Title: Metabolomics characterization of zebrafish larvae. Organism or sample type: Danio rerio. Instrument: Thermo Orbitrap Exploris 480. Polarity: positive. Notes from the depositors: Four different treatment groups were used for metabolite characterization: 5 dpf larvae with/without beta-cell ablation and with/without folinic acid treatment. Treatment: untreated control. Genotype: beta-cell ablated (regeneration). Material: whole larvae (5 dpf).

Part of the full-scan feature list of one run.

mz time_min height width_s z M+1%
100.112 11.04 1.9e5 6 - -
72.081 11.10 5.4e5 15 - -
89.107 11.10 4.7e5 86 - -
114.066 11.13 4.6e5 8 - -
74.096 11.13 2.5e5 9 - -
100.112 11.15 1.9e5 4 - -
169.170 11.22 1.3e5 18 - -
74.096 11.27 2.5e5 17 - -
72.081 11.31 4.8e5 71 - -
80.037 11.32 1.3e5 101 - -
114.066 11.33 4.3e5 24 - -
155.154 11.34 1.2e5 147 - -
144.982 11.38 1.7e5 108 1 6
88.076 11.56 3.0e5 144 - -
114.066 11.61 4.3e5 85 - -
74.096 11.67 2.5e5 91 - -
152.118 11.69 1.6e5 18 1 10
246.206 11.70 4.9e5 105 - -
85.076 11.75 2.1e5 5 - -
98.071 11.78 3.5e5 5 - -
140.002 11.85 4.0e5 11 - -
98.071 11.86 7.1e5 2 - -
85.076 11.86 2.4e5 3 - -
87.092 11.86 1.0e5 4 - -
101.071 11.86 8.6e4 3 - -
81.045 11.91 7.7e5 41 - -
98.071 11.93 5.3e5 3 - -
85.076 11.93 1.6e5 3 - -
124.087 11.93 7.4e4 3 - -
140.002 11.99 4.3e5 9 - -
119.090 12.03 7.4e4 146 - -
178.123 12.04 9.8e4 85 - -
140.002 12.07 5.6e5 4 - -
247.210 12.09 7.3e4 106 - -
170.129 12.12 1.0e5 110 - -
146.165 12.15 1.1e5 41 - -
222.006 12.15 8.2e4 44 - -
264.217 12.19 9.6e4 111 - -
262.982 12.19 7.7e4 61 - -
176.139 12.23 2.5e5 90 1 8
104.992 12.35 2.4e5 117 - -
199.039 12.47 2.8e5 58 - -
195.977 12.53 1.5e5 48 - -
158.012 12.56 6.2e5 55 1 5
180.978 12.57 1.4e5 59 - -
199.999 12.57 1.0e5 58 - -
176.023 12.63 1.1e5 45 - -
268.999 12.66 2.0e5 46 - -
199.001 12.68 1.1e5 58 - -
114.091 12.73 1.2e5 226 - -
152.057 12.74 1.6e5 25 - -
284.972 12.75 1.8e5 55 - -
186.995 12.75 1.8e5 118 - -
123.055 12.75 1.4e5 223 - -
300.946 12.75 9.7e4 46 - -
218.943 12.75 8.6e4 55 - -
204.089 12.79 1.0e5 147 - -
200.023 12.82 4.4e5 44 1 7
195.123 12.82 1.2e5 147 1 10
84.044 12.82 8.1e4 39 - -
201.072 12.85 8.3e4 52 - -
183.061 12.87 6.6e5 55 - -
185.059 12.87 9.4e4 55 - -
142.035 12.88 5.2e5 40 - -
124.024 12.88 2.3e5 45 - -
202.969 12.88 1.2e5 146 - -
135.102 12.88 1.2e5 50 - -
182.066 12.88 8.1e4 52 - -
225.072 12.89 1.1e5 35 - -
170.081 12.90 2.3e5 42 - -
167.048 12.93 3.6e5 54 - -
151.097 12.93 9.0e4 141 - -
166.051 12.94 2.6e5 53 - -
184.045 12.96 4.6e5 32 - -
160.045 12.96 1.3e5 39 - -
203.086 12.98 5.4e5 146 - -
202.057 12.99 1.4e5 31 - -
252.109 12.99 8.7e4 21 - -
128.904 14.16 7.7e4 14 - -
128.904 14.35 8.0e4 8 - -
128.904 14.57 9.1e4 14 - -
128.904 15.26 9.3e4 44 - -
128.904 15.37 9.8e4 18 - -
130.905 15.44 7.9e4 71 - -
128.904 15.68 9.6e4 26 - -
128.904 16.12 9.7e4 32 - -
130.905 16.30 8.3e4 70 - -
130.905 16.80 7.9e4 7 - -
